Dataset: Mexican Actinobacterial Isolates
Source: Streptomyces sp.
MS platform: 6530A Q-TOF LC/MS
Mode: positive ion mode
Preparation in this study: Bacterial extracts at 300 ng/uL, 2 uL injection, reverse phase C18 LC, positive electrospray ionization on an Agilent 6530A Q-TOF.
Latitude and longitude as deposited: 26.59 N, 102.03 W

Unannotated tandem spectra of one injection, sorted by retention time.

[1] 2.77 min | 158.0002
# ProductMz  intensity
92.2780  57
100.9547  200
116.9738  999

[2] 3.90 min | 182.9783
# ProductMz  intensity
97.9677  999
137.9604  179
155.0771  104

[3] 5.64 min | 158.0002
# ProductMz  intensity
68.0596  999
95.9726  405
116.9684  205
126.3343  71

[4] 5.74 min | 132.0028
# ProductMz  intensity
85.9406  135
89.0611  920
90.9048  999
90.9789  985

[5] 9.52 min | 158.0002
# ProductMz  intensity
72.9431  219
116.9739  999

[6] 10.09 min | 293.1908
# ProductMz  intensity
57.0717  938
212.0744  999
216.0291  78
243.1457  275

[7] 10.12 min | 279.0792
# ProductMz  intensity
171.0531  105
185.0634  215
261.0705  999
261.5123  64

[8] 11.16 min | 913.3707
# ProductMz  intensity
99.0426  115
127.0371  70
145.0536  242
159.0525  81
177.0754  999
200.9316  118

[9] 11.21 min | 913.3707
# ProductMz  intensity
69.0355  135
73.0267  191
87.0470  215
99.0435  501
101.0547  145
127.0354  277
129.0532  534
145.0462  181
159.0615  999
177.0696  278
517.4234  54

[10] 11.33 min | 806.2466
# ProductMz  intensity
110.0619  250
255.0733  57
412.4923  110
437.9586  97
474.3906  193
479.0211  999
505.0650  227
558.2349  72
685.3120  48

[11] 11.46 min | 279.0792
# ProductMz  intensity
185.0668  999
191.1715  120
201.0644  117
213.0629  286
230.1156  37
261.0692  389

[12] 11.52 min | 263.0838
# ProductMz  intensity
130.0585  202
199.0788  178
200.0259  48
229.1404  37
230.0522  999
231.2720  37
245.0633  893
263.0802  230

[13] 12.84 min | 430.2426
# ProductMz  intensity
51.0197  61
81.0663  304
99.0378  34
102.0891  398
115.0370  931
123.1122  371
146.1176  38
149.9099  81
156.0598  92
159.0636  703
216.1209  999
217.2626  44
218.9879  71
225.7433  40
244.2317  21
409.1313  37
430.2394  158

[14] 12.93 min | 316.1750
# ProductMz  intensity
55.0154  508
55.0511  263
61.0328  471
91.0529  77
102.0936  351
115.0832  92
129.0582  487
135.0765  999
136.0889  113
273.1574  108
310.9924  123

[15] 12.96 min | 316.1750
# ProductMz  intensity
55.0130  270
83.0481  999
85.0244  505
103.0378  172
107.0839  936
111.0391  83
129.0561  621
135.0829  212
165.8507  77
213.0844  421
229.0619  524
246.1203  520

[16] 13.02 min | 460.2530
# ProductMz  intensity
60.0416  161
79.1125  20
95.0842  239
99.0438  194
102.0930  999
123.1118  26
356.6648  42

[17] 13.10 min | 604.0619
# ProductMz  intensity
163.0317  329
169.0653  102
286.9550  526
294.9673  354
298.9791  139
306.0564  268
311.9807  203
313.9934  999
314.1865  85
316.9993  356
322.9624  116
333.0801  106
341.9940  844
459.0137  253
470.0492  146
471.0490  126
472.0904  175
485.1981  159
500.0789  160
503.0033  386
504.0275  104
547.0548  116

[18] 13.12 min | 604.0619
# ProductMz  intensity
156.9759  253
257.9919  843
258.9515  321
269.0138  673
270.9796  207
271.9633  526
286.9964  204
296.9634  433
300.9587  179
313.9855  698
314.9407  172
315.9720  380
317.0009  188
327.9993  252
329.9931  528
341.9954  999
347.0123  445
350.0105  317
455.0188  168
457.0363  639
503.0208  194
547.0464  196

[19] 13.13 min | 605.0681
# ProductMz  intensity
251.9792  103
256.9880  133
269.9538  98
270.9536  156
271.9670  241
285.9954  80
301.9687  112
311.9973  150
314.0111  360
314.9832  453
316.9855  364
317.9976  166
329.9990  999
341.9904  169
355.0088  73
458.0287  246
482.0060  109
502.9686  91
516.9984  114
545.0942  134
547.0460  162
548.0521  74

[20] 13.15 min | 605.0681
# ProductMz  intensity
101.0559  143
127.0827  204
158.9760  197
243.9751  404
256.0307  159
257.9834  325
260.0846  183
270.0016  191
271.9791  358
282.0028  462
296.9601  417
314.0057  999
315.9817  369
316.9980  228
329.9942  404
341.9933  763
397.0024  143
412.0081  304
485.0231  233
504.0451  445
531.1135  177
548.0617  137

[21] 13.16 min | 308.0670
# ProductMz  intensity
173.0635  543
184.0709  119
184.9412  88
185.9678  200
216.0330  86
231.0505  999
260.0212  319
260.0826  55
275.0367  234
276.0352  286

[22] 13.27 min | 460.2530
# ProductMz  intensity
62.0617  186
84.0760  25
102.0909  999
123.1157  24
128.1033  111
145.0386  51
159.0565  67

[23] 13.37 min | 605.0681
# ProductMz  intensity
61.0085  398
70.0653  365
215.0270  161
240.9401  142
241.9661  223
258.0648  260
268.9679  473
271.9726  155
284.9680  275
296.9671  831
313.9994  673
314.9634  268
315.8052  99
317.9791  137
329.9953  626
341.9974  999
343.0012  380
482.0715  100
500.0477  227
543.4435  121
547.0552  100
548.0549  238

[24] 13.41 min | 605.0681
# ProductMz  intensity
171.9670  225
236.9969  165
251.0198  122
258.0581  110
268.9780  156
271.9757  242
283.9644  120
285.9802  122
287.9547  207
296.9798  450
314.0029  671
315.0045  394
316.9935  150
329.9977  563
332.3015  131
341.9991  999
343.0007  214
502.0141  115
503.0336  113
517.0187  118
518.0740  177
548.0377  144

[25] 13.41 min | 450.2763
# ProductMz  intensity
68.0464  117
127.0289  999
149.1310  143
161.1284  116
186.1095  712
193.1221  143
223.1577  50
406.2897  522

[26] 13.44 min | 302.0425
# ProductMz  intensity
123.1199  332
157.0731  425
169.0688  315
176.9770  404
182.0743  429
185.0728  847
185.1331  999
202.0213  293
202.0999  400
231.0564  741
234.0276  373
239.0010  486
242.0339  511
244.0558  289
249.0122  351
260.0892  779
261.0357  414
263.9857  285
276.0739  339
279.9938  418
281.9868  824
284.9681  487

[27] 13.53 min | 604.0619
# ProductMz  intensity
235.9828  230
243.9674  410
253.0042  198
267.0148  575
272.9744  184
281.9808  187
286.9869  139
295.9787  398
296.9615  303
298.9323  251
299.9766  386
313.9763  999
317.0038  655
327.9908  165
341.9944  982
457.0228  212
466.0237  169
481.0535  144
499.0275  404
503.0256  584
531.0101  178
547.0706  247

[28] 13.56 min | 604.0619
# ProductMz  intensity
109.0292  248
127.0373  288
183.0093  250
244.0612  180
255.9665  196
268.9704  352
272.9809  348
298.9945  161
311.9546  167
313.9879  999
314.9532  245
316.9969  940
328.0094  179
329.9948  407
342.0022  804
481.0355  311
498.9957  481
502.0070  173
503.0200  161
530.9966  318
547.0445  228
548.6406  251

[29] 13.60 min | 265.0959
# ProductMz  intensity
167.0605  41
172.8580  203
178.1751  40
206.0825  224
206.1683  30
207.0921  28
210.0636  69
211.8582  29
213.0399  52
215.1969  26
219.0832  16
247.0826  271
265.0928  999

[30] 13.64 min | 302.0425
# ProductMz  intensity
71.0463  215
200.0233  247
201.0589  886
217.0348  321
227.0360  601
228.0760  251
241.0978  467
242.0322  547
243.0519  999
244.0486  462
245.1460  258
249.0271  277
255.0050  615
256.0835  258
258.0648  668
262.0012  583
263.0157  237
264.0234  213
267.9634  643
280.0097  181
285.9843  293
296.9507  185

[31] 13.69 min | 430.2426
# ProductMz  intensity
56.0483  114
81.0743  23
99.0422  109
102.0891  158
115.0374  420
123.1131  503
159.0608  600
160.9564  56
176.1014  20
216.1236  999
216.9704  63
219.0725  23
242.1453  245

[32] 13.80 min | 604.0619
# ProductMz  intensity
235.9802  110
255.9659  133
271.9604  244
282.0028  110
295.9684  146
296.9627  266
298.9861  79
299.9575  113
301.9801  74
313.9975  353
317.0049  333
326.0136  91
330.0052  165
341.9973  999
347.0045  68
427.0970  97
453.9886  129
457.0395  92
471.0362  118
503.0189  260
517.0278  89
547.0677  92

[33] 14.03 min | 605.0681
# ProductMz  intensity
72.9349  164
242.0017  336
269.0016  179
271.9659  296
272.9755  167
285.9839  432
286.9580  183
296.9611  745
298.9912  91
302.9784  248
313.9975  637
314.9738  320
317.0034  264
329.9999  999
341.9999  320
472.7306  84
474.9916  143
485.0247  140
488.9996  107
499.0343  118
513.0184  423
548.0653  338

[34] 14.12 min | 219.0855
# ProductMz  intensity
60.0735  247
69.0327  149
85.0251  433
109.0255  164
111.0421  42
126.9433  999
127.0353  422

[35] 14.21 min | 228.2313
# ProductMz  intensity
62.0575  241
68.8887  45
69.0751  220
79.0498  189
101.0276  68
213.0533  216
228.2282  999

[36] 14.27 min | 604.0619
# ProductMz  intensity
111.0516  62
242.9727  72
254.0052  68
255.9777  91
263.9846  57
265.9979  176
266.9993  85
281.9969  57
300.9715  138
313.0218  152
314.0008  999
316.9917  156
319.1526  99
329.9859  88
341.9966  461
442.0458  88
485.0349  182
486.0125  52
503.0401  188
504.0455  103
517.0517  119
547.0529  61

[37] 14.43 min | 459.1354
# ProductMz  intensity
91.0526  79
142.0826  53
143.1109  42
192.0440  999
222.0409  112
264.0653  206

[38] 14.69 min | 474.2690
# ProductMz  intensity
159.0650  593
164.0832  82
216.1211  999
235.1223  130

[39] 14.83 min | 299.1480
# ProductMz  intensity
69.0313  999
71.0833  251
99.0388  67
105.0708  256
127.1168  27
139.1072  55
230.0468  111

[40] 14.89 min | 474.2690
# ProductMz  intensity
99.0448  411
115.0347  359
144.0666  156
159.0619  999
176.0875  422
189.9162  57
201.1219  86
216.1150  422
218.0244  106
242.1355  517
414.1691  71

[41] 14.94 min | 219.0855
# ProductMz  intensity
61.0276  999
109.0317  404
115.9771  39
127.0323  306
159.0601  244

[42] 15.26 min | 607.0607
# ProductMz  intensity
161.0715  114
243.9954  197
255.9978  240
259.9691  278
271.9796  112
274.9698  151
287.9543  245
289.9909  970
292.0084  204
299.9487  227
301.9963  389
314.9817  165
316.9987  999
317.9915  724
319.0061  105
319.9999  933
331.9683  119
344.9915  545
506.0220  457
513.0477  232
521.0639  382
529.0557  103

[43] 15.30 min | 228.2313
# ProductMz  intensity
55.0569  134
69.0692  999
88.0779  973

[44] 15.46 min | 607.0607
# ProductMz  intensity
154.0606  112
228.0029  143
256.0323  400
260.9926  149
288.9815  192
289.9894  983
291.9959  142
299.9607  321
304.0053  164
314.9717  128
316.9991  999
317.9956  364
318.9939  246
319.9976  675
332.9894  157
344.9829  324
368.0150  195
470.9968  112
474.0316  128
488.0356  183
506.0142  160
521.0535  176

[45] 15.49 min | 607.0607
# ProductMz  intensity
161.9723  149
199.0741  158
255.9994  225
274.9611  172
276.9761  157
284.9865  131
289.9898  593
290.9930  211
299.9619  115
303.9708  160
305.0453  146
317.0015  999
317.9849  313
318.9918  369
320.0023  797
332.9930  732
344.9959  581
367.2322  150
506.0575  238
520.0186  275
529.0500  126
607.0562  276

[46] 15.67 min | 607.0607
# ProductMz  intensity
199.0866  138
228.0013  113
243.9975  522
262.0149  419
273.0001  124
289.9380  111
289.9845  524
299.9656  265
303.9780  304
313.9730  161
317.0061  999
317.9756  499
319.0043  550
320.0007  569
322.9640  282
344.9903  916
427.0757  162
444.0416  92
506.0356  270
521.0371  154
529.0429  98
550.0452  110

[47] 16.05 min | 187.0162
# ProductMz  intensity
69.9359  117
86.0594  901
96.9582  999
145.9402  269

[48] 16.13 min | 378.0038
# ProductMz  intensity
255.1311  53
256.9838  246
288.9800  418
301.0450  608
313.9868  999
315.0044  118
332.8199  49
332.9857  201
334.0363  48

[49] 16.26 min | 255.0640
# ProductMz  intensity
107.0825  142
119.0471  128
137.0224  216
139.1091  137
159.1190  90
199.0671  189
213.9879  15
255.0633  999

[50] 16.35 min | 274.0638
# ProductMz  intensity
148.0294  112
152.9156  56
155.0584  999
200.0368  109
202.0119  681
204.0330  231
226.1054  63
229.0338  300
229.1620  797
230.0264  74
231.0457  439
232.0208  431
242.0326  127
243.0640  284
244.0452  458
256.0576  227
274.0630  52

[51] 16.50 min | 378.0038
# ProductMz  intensity
252.9973  134
281.0021  72
298.9539  255
313.9938  999
314.1358  75
315.3630  29
316.9785  97
332.0044  671
334.3349  53
340.2710  47

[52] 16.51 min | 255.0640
# ProductMz  intensity
91.0526  65
199.0711  139
255.0609  999

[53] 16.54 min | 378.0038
# ProductMz  intensity
81.0684  220
88.0428  41
160.9779  310
223.1493  602
256.0063  365
289.9590  246
297.9704  900
298.9664  685
313.9901  999
315.0372  89
332.0023  866

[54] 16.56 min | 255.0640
# ProductMz  intensity
60.0441  537
67.0510  307
81.0650  260
162.0937  270
195.1686  999
199.0706  974
227.0801  314
236.9472  105

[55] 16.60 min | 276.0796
# ProductMz  intensity
80.0466  124
117.0568  83
155.0523  112
171.0534  116
172.0625  436
182.0633  112
188.0278  140
189.0421  162
204.0461  90
210.0614  980
212.0783  363
214.0369  144
215.0513  380
216.0243  122
216.2210  75
226.0383  209
227.0340  126
231.0549  999
242.0350  191
243.0410  476
244.0561  273
258.0731  591

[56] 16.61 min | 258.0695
# ProductMz  intensity
110.0742  198
112.0050  138
123.0774  120
145.0431  61
172.0531  125
181.0664  231
182.0667  139
191.0316  138
210.0646  810
212.0849  149
215.0450  285
228.0257  200
231.0420  416
243.0470  43
258.0656  999

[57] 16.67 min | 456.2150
# ProductMz  intensity
95.0838  999
146.0836  84
177.0604  237
185.1743  29
195.0646  26
225.0667  66
225.0972  38
241.0546  133
372.1508  114

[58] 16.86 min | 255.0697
# ProductMz  intensity
121.0648  198
121.1014  163
184.1136  33
210.0150  196
210.9834  315
240.0918  66
255.0665  999

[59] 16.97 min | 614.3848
# ProductMz  intensity
86.0951  999
154.1483  71
157.1289  367
171.1113  107
185.1248  882
199.1817  218
211.1295  77
242.1548  210
253.1912  155
270.7341  183
294.9606  329
321.1716  470
324.2080  268
365.2008  336
366.2671  293
438.0109  63
442.9060  105
494.3363  207
538.0279  68
551.2878  56

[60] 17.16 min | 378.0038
# ProductMz  intensity
114.0595  130
233.8761  148
233.9803  42
261.9659  136
271.0014  81
298.9479  156
313.9834  604
317.3104  36
331.9941  999
375.7123  43
